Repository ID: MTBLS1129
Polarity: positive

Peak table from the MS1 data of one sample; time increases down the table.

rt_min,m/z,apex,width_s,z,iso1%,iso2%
1.97,263.593,1.6e4,2,2,26,-
1.97,152.056,1.6e4,2,-,-,-
1.98,305.084,3.5e4,2,1,12,-
1.98,137.045,1.1e4,2,-,-,-
1.98,249.071,1.0e4,3,-,-,-
1.99,216.101,9.6e3,1,-,-,-
2.01,364.872,1.4e4,3,-,-,-
2.02,232.930,9.8e4,2,-,-,-
2.02,241.980,4.0e4,2,-,-,-
2.02,362.889,2.6e4,3,-,-,-
2.02,88.952,2.5e4,1,-,-,-
2.02,198.941,1.9e4,1,-,-,-
2.02,273.955,1.4e4,20,-,-,-
2.02,188.918,1.2e4,2,-,-,-
2.02,220.873,1.0e4,2,-,-,-
2.02,91.053,1.0e4,1,-,-,-
2.02,100.112,9.9e3,2,-,-,-
2.02,350.835,9.6e3,2,-,-,-
2.02,255.945,1.1e4,13,-,-,-
2.02,290.944,7.4e3,24,-,-,-
2.04,427.223,4.2e4,2,2,38,-
2.04,326.145,1.9e4,1,-,-,-
2.04,348.103,1.7e4,2,1,12,-
2.04,194.102,1.7e4,1,-,-,-
2.04,128.019,1.5e4,10,-,-,-
2.04,160.986,1.3e4,25,-,-,-
2.05,343.232,7.8e3,2,-,-,-
2.05,187.096,1.5e4,2,2,17,-
2.05,247.128,1.2e4,2,-,-,-
2.05,390.213,7.9e3,2,-,-,-
2.06,311.123,7.5e3,2,-,-,-
2.07,185.022,7.5e3,24,-,-,-
2.07,143.996,8.3e4,24,-,-,-
2.07,295.126,1.8e4,2,-,-,-
2.10,173.073,3.2e4,3,1,10,-
2.10,383.191,1.0e4,2,1,21,-
2.11,220.117,4.2e4,2,1,9,-
2.11,258.064,1.6e4,2,-,-,-
2.11,195.122,9.8e3,2,-,-,-
2.11,481.246,9.2e3,2,-,-,-
2.11,242.100,1.1e4,2,-,-,-
2.13,230.141,9.9e4,3,-,-,-
2.13,334.110,2.7e4,2,-,-,-
2.13,180.087,1.2e4,2,-,-,-
2.14,384.113,9.0e3,2,-,-,-
2.15,236.070,9.1e3,16,-,-,-
2.15,247.128,4.3e4,2,-,-,-
2.15,201.123,9.1e3,2,-,-,-
2.15,236.073,8.7e3,8,-,-,-
2.16,105.069,1.4e4,2,1,9,-
2.18,128.019,1.4e4,99,-,-,-
2.18,430.697,9.3e3,2,2,48,-
2.19,302.120,1.2e4,2,-,-,-
2.20,110.008,1.8e4,96,-,-,-
2.20,207.110,1.2e4,2,-,-,-
2.20,298.166,8.0e3,1,2,37,-
2.21,278.495,1.2e4,2,-,-,-
2.21,332.525,9.6e3,2,3,63,-
2.22,297.169,4.7e4,2,2,32,-
2.22,334.161,2.6e4,2,1,16,-
2.22,232.154,9.1e3,2,-,-,-
2.23,517.262,2.2e4,2,1,20,-
2.23,729.411,8.6e3,2,1,37,-
2.23,384.184,1.5e4,2,2,39,-
2.24,302.195,1.6e4,2,-,-,-
2.24,485.359,1.1e4,2,-,-,-
2.24,606.318,1.4e4,2,2,62,-
2.24,255.945,1.1e4,8,-,-,-
2.24,546.787,7.9e3,2,2,62,-
2.25,404.551,8.7e3,3,-,-,-
2.26,255.942,1.1e4,14,-,-,-
2.26,391.228,2.3e4,2,3,61,-
2.26,296.133,1.2e4,2,-,-,-
2.26,241.070,1.1e4,2,-,-,-
2.27,229.155,2.1e4,2,-,-,-
2.28,476.756,8.2e3,2,2,52,-
2.29,151.021,6.8e4,2,1,8,4
2.29,240.229,1.5e4,2,-,-,-
2.29,242.065,1.2e4,2,-,-,-
2.29,415.733,7.8e3,2,2,46,-
2.30,261.130,1.1e5,2,1,9,-
2.30,239.149,1.2e4,1,-,-,-
2.30,142.976,2.5e4,24,-,-,-
2.30,298.095,1.1e4,5,1,16,-
2.31,375.187,1.4e4,2,1,19,-
2.31,566.256,1.1e4,2,2,57,-
2.32,348.176,9.9e3,2,-,-,-
2.32,346.222,8.3e3,2,-,-,-
2.33,229.155,1.7e4,3,-,-,-
2.33,159.092,1.0e5,2,-,-,-
2.33,143.073,9.9e4,2,-,-,-
2.33,188.319,8.3e4,2,-,-,-
2.33,132.081,7.7e4,2,1,9,-
2.33,227.078,4.7e4,2,1,12,-
2.33,142.065,4.6e4,2,-,-,-
2.33,447.132,4.0e4,2,1,23,-
2.33,485.357,3.2e4,2,1,26,-
2.33,306.039,1.8e4,3,1,12,-
2.33,243.184,1.4e4,2,2,29,-
2.33,341.011,9.5e3,2,-,-,-
